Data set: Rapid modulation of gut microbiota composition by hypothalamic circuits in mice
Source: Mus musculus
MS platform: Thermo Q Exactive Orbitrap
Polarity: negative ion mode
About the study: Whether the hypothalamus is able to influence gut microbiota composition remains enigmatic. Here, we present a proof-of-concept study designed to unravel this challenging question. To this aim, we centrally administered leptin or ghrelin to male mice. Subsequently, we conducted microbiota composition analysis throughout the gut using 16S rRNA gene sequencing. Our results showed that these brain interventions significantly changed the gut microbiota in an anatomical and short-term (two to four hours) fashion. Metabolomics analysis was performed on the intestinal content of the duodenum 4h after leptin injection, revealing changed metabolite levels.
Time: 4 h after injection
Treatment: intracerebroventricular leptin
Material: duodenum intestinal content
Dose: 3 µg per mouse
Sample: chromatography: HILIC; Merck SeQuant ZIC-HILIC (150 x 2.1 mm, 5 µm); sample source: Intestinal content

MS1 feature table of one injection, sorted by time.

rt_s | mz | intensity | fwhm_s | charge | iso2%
236 | 124.5756 | 2.3e5 | 33 | - | -
236 | 80.9656 | 2.1e5 | 13 | - | -
236 | 647.3440 | 9.1e4 | 23 | 1 | -
236 | 498.3496 | 8.9e4 | 23 | - | -
236 | 181.0725 | 8.7e4 | 19 | - | -
236 | 313.0863 | 7.4e4 | 16 | - | -
236 | 497.9953 | 4.8e4 | 13 | - | -
236 | 277.5073 | 4.1e4 | 23 | - | -
236 | 325.2387 | 3.5e4 | 36 | - | -
236 | 70.9485 | 3.0e4 | 23 | - | -
236 | 304.2366 | 2.3e4 | 33 | - | -
240 | 498.3387 | 1.5e5 | 26 | - | -
240 | 91.9904 | 1.1e5 | 32 | - | -
240 | 498.5913 | 3.9e4 | 20 | - | -
240 | 133.9965 | 2.5e4 | 23 | - | -
243 | 498.3194 | 4.8e5 | 36 | - | -
243 | 329.0305 | 1.5e5 | 16 | - | -
243 | 350.1279 | 1.4e5 | 29 | - | -
243 | 249.0552 | 6.8e4 | 20 | - | -
246 | 147.0310 | 8.3e5 | 29 | - | -
246 | 91.0014 | 5.6e5 | 68 | - | -
246 | 484.2737 | 1.4e5 | 23 | 1 | -
246 | 394.1542 | 1.3e5 | 16 | - | -
250 | 226.0031 | 3.0e5 | 16 | - | -
250 | 128.0704 | 8.0e4 | 16 | - | -
250 | 507.2221 | 5.3e4 | 29 | - | -
250 | 322.1333 | 4.4e4 | 16 | - | -
250 | 405.1704 | 4.2e4 | 13 | - | -
253 | 163.0081 | 2.2e5 | 13 | - | -
253 | 176.0572 | 1.5e5 | 16 | - | -
253 | 204.0885 | 1.1e5 | 19 | - | -
253 | 334.0968 | 6.2e4 | 32 | - | -
253 | 307.0935 | 6.0e4 | 13 | - | -
253 | 467.3019 | 4.4e4 | 71 | - | -
253 | 88.0045 | 3.8e4 | 65 | - | -
253 | 162.0241 | 3.2e4 | 19 | - | -
256 | 132.8691 | 8.3e5 | 13 | - | -
256 | 494.2577 | 6.1e5 | 23 | 1 | -
256 | 373.1731 | 4.0e5 | 16 | 1 | -
256 | 173.0576 | 3.8e5 | 16 | - | -
256 | 199.0384 | 2.5e5 | 16 | - | -
256 | 209.0672 | 2.2e5 | 19 | - | -
256 | 310.1772 | 1.5e5 | 16 | - | -
256 | 346.1623 | 1.4e5 | 13 | - | -
256 | 409.1489 | 1.3e5 | 13 | - | -
256 | 769.5048 | 1.2e5 | 23 | - | -
256 | 556.3321 | 8.7e4 | 19 | - | -
256 | 416.1927 | 7.3e4 | 26 | - | -
256 | 201.0354 | 5.5e4 | 16 | - | -
256 | 109.0420 | 4.6e4 | 127 | - | -
259 | 259.0932 | 8.0e5 | 16 | 1 | -
259 | 103.0047 | 4.9e5 | 16 | - | -
259 | 494.3117 | 1.4e5 | 19 | 1 | -
259 | 191.0571 | 1.3e5 | 19 | - | -
259 | 436.1684 | 1.3e5 | 16 | - | -
259 | 354.1228 | 9.0e4 | 16 | - | -
259 | 210.0446 | 6.9e4 | 13 | - | -
259 | 236.0529 | 6.8e4 | 13 | - | -
259 | 209.0495 | 6.0e4 | 13 | - | -
259 | 415.2201 | 5.5e4 | 13 | - | -
259 | 716.3833 | 5.4e4 | 22 | - | -
259 | 267.0831 | 4.4e4 | 13 | - | -
259 | 226.0575 | 4.3e4 | 13 | - | -
259 | 156.0676 | 2.3e4 | 19 | - | -
262 | 119.0363 | 8.1e5 | 55 | 1 | -
262 | 134.0485 | 6.7e5 | 19 | 1 | -
262 | 280.0785 | 5.6e5 | 16 | - | -
262 | 329.0855 | 4.5e5 | 13 | - | -
262 | 329.1030 | 4.3e5 | 16 | 1 | -
262 | 182.9827 | 3.9e5 | 19 | - | -
262 | 253.0599 | 3.7e5 | 16 | - | -
262 | 66.0097 | 3.6e5 | 49 | - | -
262 | 304.0632 | 3.1e5 | 13 | - | -
262 | 208.0291 | 2.9e5 | 16 | 1 | -
262 | 318.1459 | 2.3e5 | 16 | - | -
262 | 261.1090 | 2.3e5 | 16 | - | -
262 | 356.1212 | 2.0e5 | 13 | - | -
262 | 439.1609 | 1.7e5 | 26 | 1 | -
262 | 255.0570 | 1.7e5 | 13 | - | -
262 | 266.0891 | 1.6e5 | 13 | - | -
262 | 528.2630 | 1.6e5 | 26 | 1 | -
262 | 167.0360 | 1.5e5 | 13 | - | -
262 | 206.0463 | 1.2e5 | 19 | - | -
262 | 186.0782 | 8.9e4 | 16 | - | -
262 | 166.0520 | 7.1e4 | 29 | - | -
262 | 181.0187 | 6.6e4 | 52 | - | -
262 | 179.0360 | 6.0e4 | 19 | - | -
262 | 429.2354 | 5.2e4 | 19 | - | -
262 | 521.2381 | 4.3e4 | 19 | - | -
262 | 140.9874 | 4.2e4 | 39 | - | -
262 | 164.0116 | 2.8e4 | 32 | - | -
262 | 194.0834 | 2.6e4 | 13 | - | -
266 | 773.5370 | 5.1e5 | 19 | 1 | -
266 | 218.0674 | 4.9e5 | 16 | - | -
266 | 371.1937 | 2.9e5 | 16 | - | -
266 | 775.5514 | 2.7e5 | 26 | 1 | -
266 | 251.0596 | 2.1e5 | 19 | - | -
266 | 228.9826 | 2.1e5 | 289 | - | -
266 | 351.1159 | 1.1e5 | 29 | - | -
266 | 771.5205 | 1.1e5 | 19 | 1 | -
266 | 761.5371 | 7.1e4 | 26 | - | -
266 | 133.0519 | 6.0e4 | 68 | - | -
266 | 267.0477 | 5.7e4 | 13 | - | -
266 | 434.1887 | 5.0e4 | 19 | - | -
266 | 169.0152 | 4.0e4 | 23 | - | -
266 | 376.1439 | 3.0e4 | 39 | - | -
269 | 745.5038 | 7.0e5 | 23 | 1 | -
269 | 279.9954 | 6.9e5 | 16 | - | -
269 | 554.3165 | 4.3e5 | 19 | 1 | -
269 | 359.1574 | 3.2e5 | 16 | - | -
269 | 130.0522 | 2.1e5 | 23 | - | -
269 | 229.0061 | 1.9e5 | 39 | - | -
269 | 422.1529 | 1.8e5 | 13 | - | -
269 | 376.1187 | 1.2e5 | 19 | - | -
269 | 395.1343 | 1.1e5 | 19 | - | -
269 | 397.1313 | 5.0e4 | 33 | - | -
269 | 281.9911 | 4.9e4 | 16 | - | -
269 | 326.0936 | 4.1e4 | 16 | - | -
269 | 79.9564 | 3.8e4 | 81 | - | -
272 | 225.0629 | 3.8e5 | 23 | - | -
272 | 270.1456 | 3.6e5 | 19 | - | -
272 | 288.1200 | 3.3e5 | 23 | - | -
272 | 282.0664 | 3.0e5 | 16 | - | -
272 | 330.0241 | 2.2e5 | 26 | - | -
272 | 306.1225 | 1.6e5 | 16 | - | -
272 | 91.9909 | 1.6e5 | 36 | - | -
272 | 333.1418 | 1.2e5 | 16 | - | -
272 | 203.0195 | 1.0e5 | 16 | - | -
272 | 191.0027 | 7.1e4 | 13 | - | -
272 | 308.1193 | 6.4e4 | 19 | - | -
272 | 143.0361 | 5.6e4 | 46 | - | -
272 | 355.1995 | 4.9e4 | 23 | - | -
272 | 406.1883 | 4.1e4 | 26 | - | -
272 | 413.2046 | 2.8e4 | 32 | - | -
275 | 273.0200 | 7.3e5 | 59 | - | -
275 | 182.9817 | 3.7e5 | 59 | - | -
275 | 198.0275 | 2.2e5 | 16 | - | -
275 | 156.0313 | 2.2e5 | 19 | - | -
275 | 134.9894 | 1.7e5 | 13 | - | -
275 | 324.0966 | 1.4e5 | 32 | - | -
275 | 308.0810 | 1.1e5 | 19 | - | -
275 | 533.1654 | 9.0e4 | 23 | - | -
275 | 135.0213 | 7.1e4 | 29 | - | -
275 | 401.1462 | 5.7e4 | 23 | - | -
275 | 649.3600 | 5.5e4 | 39 | - | -
275 | 133.9966 | 3.8e4 | 26 | - | -
279 | 296.0810 | 2.5e5 | 26 | - | -
279 | 329.0812 | 1.4e5 | 29 | - | -
279 | 385.2093 | 1.3e5 | 26 | - | -
279 | 241.0469 | 1.2e5 | 19 | - | -
279 | 290.0813 | 1.1e5 | 23 | - | -
279 | 218.0132 | 7.0e4 | 33 | - | -
279 | 110.0009 | 6.9e4 | 107 | - | -
279 | 396.0906 | 5.9e4 | 23 | - | -
279 | 187.0986 | 3.9e4 | 85 | - | -
282 | 131.0362 | 7.5e5 | 29 | - | -
282 | 239.0775 | 6.3e5 | 16 | 1 | -
282 | 113.0258 | 2.8e5 | 16 | - | -
282 | 263.0381 | 2.7e5 | 20 | - | -
282 | 276.9887 | 2.2e5 | 16 | - | -
282 | 278.9857 | 1.3e5 | 16 | - | -
282 | 101.0255 | 1.2e5 | 39 | - | -
282 | 240.0647 | 1.0e5 | 13 | - | -
282 | 84.0096 | 9.8e4 | 59 | - | -
282 | 124.0165 | 9.2e4 | 85 | - | -
282 | 112.9908 | 8.5e4 | 65 | - | -
282 | 430.1940 | 7.5e4 | 26 | - | -
282 | 493.1423 | 5.9e4 | 20 | - | -
282 | 721.5034 | 4.6e4 | 23 | - | -
285 | 71.0139 | 3.7e5 | 30 | - | -
285 | 163.0623 | 2.5e5 | 23 | - | -
285 | 255.0724 | 1.8e5 | 33 | - | -
285 | 347.1350 | 8.6e4 | 16 | - | -
285 | 132.0316 | 6.8e4 | 26 | - | -
285 | 89.0280 | 5.6e4 | 30 | - | -
285 | 160.8980 | 4.6e4 | 30 | - | -
285 | 139.0161 | 4.2e4 | 26 | - | -
285 | 162.0320 | 4.2e4 | 91 | - | -
285 | 453.2856 | 3.8e4 | 52 | - | -
288 | 291.0833 | 4.6e5 | 13 | 1 | -
288 | 281.0544 | 3.8e5 | 17 | - | -
288 | 83.0255 | 3.2e5 | 36 | - | -
288 | 154.9998 | 2.4e5 | 55 | - | -
288 | 245.0780 | 2.2e5 | 13 | - | -
288 | 308.0733 | 1.8e5 | 13 | - | -
288 | 265.0824 | 1.7e5 | 17 | - | -
288 | 225.0465 | 1.5e5 | 13 | - | -
288 | 125.0733 | 7.0e4 | 13 | - | -
288 | 127.0526 | 6.1e4 | 13 | - | -
288 | 243.0092 | 5.6e4 | 42 | - | -
288 | 164.0478 | 5.2e4 | 20 | - | -
288 | 430.2085 | 5.0e4 | 13 | - | -
288 | 88.9886 | 5.0e4 | 20 | - | -
288 | 136.0529 | 3.8e4 | 62 | - | -
292 | 223.0498 | 5.5e5 | 17 | - | -
292 | 169.0517 | 3.9e5 | 33 | 1 | -
292 | 259.0223 | 3.5e5 | 16 | - | -
292 | 245.9842 | 3.5e5 | 52 | - | -
292 | 157.0284 | 3.0e5 | 13 | - | -
292 | 570.3110 | 2.8e5 | 29 | 1 | -
292 | 161.0465 | 2.8e5 | 59 | - | -
292 | 236.0603 | 2.1e5 | 17 | - | -
292 | 577.1600 | 1.9e5 | 20 | - | -
292 | 256.0592 | 1.9e5 | 13 | - | -
292 | 286.0416 | 1.7e5 | 20 | - | -
292 | 241.0125 | 1.6e5 | 26 | - | -
292 | 674.3550 | 1.4e5 | 13 | - | -
292 | 167.0572 | 1.3e5 | 16 | - | -
292 | 249.0615 | 1.3e5 | 30 | - | -
292 | 387.1675 | 1.2e5 | 13 | - | -
292 | 283.0517 | 1.2e5 | 13 | - | -
292 | 417.1990 | 1.1e5 | 17 | - | -
292 | 139.0049 | 1.1e5 | 59 | - | -
292 | 332.1464 | 1.1e5 | 13 | - | -
292 | 337.0390 | 1.1e5 | 36 | - | -
292 | 243.9923 | 1.1e5 | 26 | - | -
292 | 268.0306 | 1.1e5 | 13 | - | -
292 | 185.0142 | 1.1e5 | 20 | - | -
292 | 208.9862 | 1.0e5 | 33 | - | -
292 | 186.0418 | 1.0e5 | 33 | - | -
292 | 702.3663 | 9.9e4 | 13 | - | -
292 | 145.0631 | 9.4e4 | 20 | - | -
292 | 311.1685 | 8.5e4 | 39 | - | -
292 | 153.0239 | 8.3e4 | 13 | - | -
292 | 700.3515 | 8.2e4 | 13 | - | -
292 | 140.0114 | 8.1e4 | 140 | - | -
292 | 138.0321 | 7.9e4 | 49 | - | -
292 | 205.0722 | 7.7e4 | 23 | - | -
292 | 156.0063 | 7.6e4 | 52 | - | -
292 | 188.0703 | 7.0e4 | 13 | - | -
292 | 258.0558 | 6.9e4 | 23 | - | -
292 | 195.0341 | 6.5e4 | 39 | - | -
292 | 212.9996 | 6.2e4 | 49 | - | -
292 | 233.0671 | 6.2e4 | 42 | - | -
292 | 138.8614 | 6.1e4 | 16 | - | -
292 | 112.9824 | 5.8e4 | 55 | - | -
292 | 169.0630 | 5.5e4 | 13 | - | -
292 | 154.0270 | 5.3e4 | 23 | - | -
292 | 63.9925 | 4.8e4 | 65 | - | -
292 | 251.0410 | 4.4e4 | 13 | - | -
292 | 478.2115 | 4.0e4 | 23 | - | -
292 | 182.9735 | 3.7e4 | 16 | - | -
292 | 127.0049 | 3.3e4 | 49 | - | -
295 | 207.0516 | 8.1e5 | 16 | 1 | -
295 | 91.0018 | 6.9e5 | 46 | - | -
295 | 134.8663 | 6.8e5 | 23 | - | -
295 | 91.0016 | 6.4e5 | 98 | - | -
295 | 225.0079 | 5.6e5 | 20 | - | -
295 | 175.0258 | 5.5e5 | 23 | - | -
295 | 182.9822 | 5.0e5 | 78 | - | -
295 | 133.0155 | 4.5e5 | 26 | - | -
295 | 231.9319 | 4.0e5 | 26 | - | -
295 | 411.1080 | 2.9e5 | 16 | - | -
295 | 136.8644 | 2.9e5 | 23 | - | -
295 | 162.8403 | 2.7e5 | 16 | - | -
295 | 440.1694 | 2.6e5 | 13 | - | -
295 | 99.0097 | 2.6e5 | 33 | - | -
295 | 201.0541 | 2.5e5 | 20 | - | -
295 | 375.1326 | 2.4e5 | 23 | - | -
295 | 160.8431 | 2.3e5 | 13 | - | -
295 | 211.0021 | 2.0e5 | 20 | - | -
295 | 245.1143 | 2.0e5 | 13 | - | -
295 | 296.9816 | 1.9e5 | 68 | - | -
295 | 191.0204 | 1.7e5 | 20 | - | -
295 | 235.0828 | 1.6e5 | 20 | - | -
295 | 237.0256 | 1.6e5 | 55 | - | -
295 | 122.9771 | 1.5e5 | 30 | - | -
295 | 142.9998 | 1.5e5 | 52 | - | -
295 | 211.0291 | 1.5e5 | 23 | - | -
295 | 239.0596 | 1.4e5 | 20 | - | -
295 | 199.0385 | 1.4e5 | 23 | - | -
295 | 80.9654 | 1.3e5 | 13 | - | -
295 | 392.1750 | 1.3e5 | 26 | - | -
295 | 392.1389 | 1.3e5 | 20 | - | -
295 | 168.0160 | 1.2e5 | 23 | - | -
295 | 403.1839 | 1.2e5 | 13 | - | -
295 | 467.1887 | 1.2e5 | 13 | - | -
295 | 72.9933 | 1.1e5 | 26 | - | -
295 | 261.0193 | 1.1e5 | 13 | - | -
295 | 189.0414 | 1.1e5 | 30 | - | -
295 | 236.0053 | 1.0e5 | 26 | - | -
295 | 530.2793 | 1.0e5 | 26 | - | -
295 | 100.0049 | 1.0e5 | 33 | - | -
295 | 187.0270 | 9.6e4 | 26 | - | -
295 | 155.8754 | 8.9e4 | 17 | - | -
295 | 363.1298 | 8.5e4 | 13 | - | -
295 | 265.1478 | 7.9e4 | 49 | - | -
295 | 177.0414 | 7.8e4 | 36 | - | -
295 | 82.9465 | 7.4e4 | 36 | - | -
295 | 152.9874 | 7.3e4 | 23 | - | -
295 | 192.0344 | 7.0e4 | 68 | - | -
295 | 196.9768 | 6.9e4 | 20 | - | -
295 | 231.0513 | 6.9e4 | 13 | - | -
295 | 238.0208 | 6.8e4 | 23 | - | -
295 | 214.0364 | 6.2e4 | 13 | - | -
295 | 228.0517 | 5.9e4 | 13 | - | -
295 | 158.0106 | 5.9e4 | 20 | - | -
295 | 73.9707 | 5.5e4 | 78 | - | -
295 | 136.9927 | 5.3e4 | 29 | - | -
295 | 403.1980 | 4.7e4 | 46 | - | -
295 | 318.9632 | 4.6e4 | 23 | - | -
295 | 115.0163 | 4.0e4 | 30 | - | -
295 | 140.0003 | 3.9e4 | 20 | - | -
298 | 66.0097 | 4.2e5 | 62 | - | -
298 | 130.9312 | 2.1e5 | 36 | - | -
298 | 327.0756 | 1.7e5 | 16 | - | -
298 | 255.0886 | 1.6e5 | 13 | - | -
298 | 255.0097 | 1.4e5 | 59 | - | -
298 | 354.0945 | 1.1e5 | 13 | - | -
298 | 159.0310 | 1.1e5 | 36 | - | -
298 | 126.0209 | 9.2e4 | 52 | - | -
298 | 330.1307 | 8.3e4 | 33 | - | -
298 | 211.0828 | 7.4e4 | 10 | - | -
298 | 310.9321 | 6.5e4 | 30 | - | -
298 | 123.9723 | 6.0e4 | 16 | - | -
298 | 88.0046 | 5.0e4 | 20 | - | -
298 | 152.9971 | 4.6e4 | 23 | - | -
298 | 187.9424 | 3.9e4 | 42 | - | -
298 | 890.4258 | 3.8e4 | 13 | - | -
298 | 140.9876 | 3.6e4 | 30 | - | -
298 | 163.0160 | 3.1e4 | 91 | - | -
302 | 111.0101 | 3.1e5 | 30 | - | -
302 | 85.0300 | 2.4e5 | 30 | - | -
302 | 539.1811 | 1.7e5 | 23 | 1 | -
302 | 289.0151 | 1.0e5 | 39 | - | -
302 | 297.0462 | 8.2e4 | 33 | - | -
302 | 305.0125 | 6.6e4 | 36 | - | -
302 | 182.9246 | 6.3e4 | 55 | - | -
305 | 756.3420 | 8.0e5 | 16 | 1 | -
305 | 357.0554 | 7.0e5 | 13 | 1 | -
305 | 333.0940 | 6.3e5 | 13 | 1 | -
305 | 535.1673 | 3.5e5 | 13 | - | -
305 | 371.0058 | 3.4e5 | 16 | - | -
305 | 475.0663 | 3.4e5 | 20 | 1 | -
305 | 390.0977 | 3.3e5 | 13 | 1 | -
305 | 373.0027 | 2.5e5 | 13 | - | -
305 | 487.1310 | 2.3e5 | 13 | - | -
305 | 443.1321 | 2.3e5 | 16 | - | -
305 | 200.0571 | 2.1e5 | 13 | - | -
305 | 61.9863 | 1.6e5 | 20 | - | -
305 | 429.0648 | 1.5e5 | 16 | - | -
305 | 110.0260 | 1.5e5 | 16 | - | -
305 | 183.0052 | 1.4e5 | 26 | - | -
305 | 302.0449 | 1.2e5 | 10 | - | -
305 | 244.0594 | 1.2e5 | 20 | - | -
305 | 140.0366 | 1.1e5 | 39 | - | -
305 | 328.0789 | 8.5e4 | 16 | - | -
305 | 806.3910 | 6.1e4 | 20 | - | -
305 | 343.0102 | 6.0e4 | 23 | - | -
305 | 85.0048 | 5.8e4 | 75 | - | -
305 | 312.9291 | 4.6e4 | 52 | - | -
305 | 122.0261 | 4.6e4 | 91 | - | -
305 | 425.0981 | 4.2e4 | 20 | - | -
305 | 178.0521 | 2.9e4 | 20 | - | -
308 | 257.0527 | 4.2e5 | 16 | - | -
308 | 664.3032 | 3.2e5 | 20 | 1 | -
308 | 197.0323 | 2.7e5 | 16 | - | -
308 | 187.0038 | 2.7e5 | 20 | - | -
308 | 265.0189 | 1.5e5 | 13 | - | -
308 | 108.0214 | 1.5e5 | 16 | - | -
308 | 91.0287 | 1.1e5 | 46 | - | -
308 | 158.0469 | 9.6e4 | 29 | - | -
308 | 189.0006 | 9.5e4 | 16 | - | -
308 | 126.0321 | 7.1e4 | 39 | - | -
308 | 241.0583 | 6.5e4 | 13 | - | -
311 | 383.0304 | 1.9e5 | 16 | - | -
311 | 362.1030 | 1.3e5 | 20 | - | -
311 | 151.0764 | 9.8e4 | 13 | - | -
311 | 151.0158 | 7.1e4 | 36 | - | -
311 | 151.0409 | 7.0e4 | 13 | - | -
311 | 183.0570 | 6.4e4 | 23 | - | -
311 | 126.9303 | 6.2e4 | 97 | - | -
311 | 273.1090 | 5.9e4 | 13 | - | -
311 | 115.9220 | 4.0e4 | 52 | - | -
315 | 132.9931 | 8.4e5 | 78 | - | -
315 | 229.0062 | 2.0e5 | 55 | - | -
315 | 91.9907 | 1.5e5 | 13 | - | -
318 | 132.8690 | 5.4e5 | 10 | - | -
318 | 236.0528 | 2.3e5 | 13 | - | -
318 | 193.0184 | 1.7e5 | 26 | - | -
318 | 155.0474 | 1.2e5 | 19 | - | -
318 | 183.0051 | 1.1e5 | 26 | - | -
318 | 204.0705 | 1.0e5 | 42 | - | -
318 | 706.3135 | 1.0e5 | 42 | 1 | -
318 | 188.0936 | 8.6e4 | 16 | - | -
318 | 182.9739 | 7.1e4 | 23 | - | -
318 | 144.1041 | 6.8e4 | 13 | - | -
318 | 182.9226 | 6.6e4 | 101 | - | -
318 | 180.0345 | 4.9e4 | 39 | - | -
318 | 194.9895 | 4.1e4 | 42 | - | -
318 | 92.0107 | 3.9e4 | 95 | - | -
318 | 325.2388 | 3.4e4 | 58 | - | -
321 | 444.3336 | 3.3e5 | 13 | - | -
321 | 91.0210 | 3.6e4 | 32 | - | -
321 | 136.0163 | 3.0e4 | 19 | - | -
324 | 163.0623 | 6.9e5 | 16 | - | -
324 | 91.0273 | 1.6e5 | 26 | - | -
324 | 226.0576 | 7.3e4 | 13 | - | -
324 | 183.0555 | 6.4e4 | 123 | - | -
324 | 497.2038 | 3.6e4 | 26 | - | -
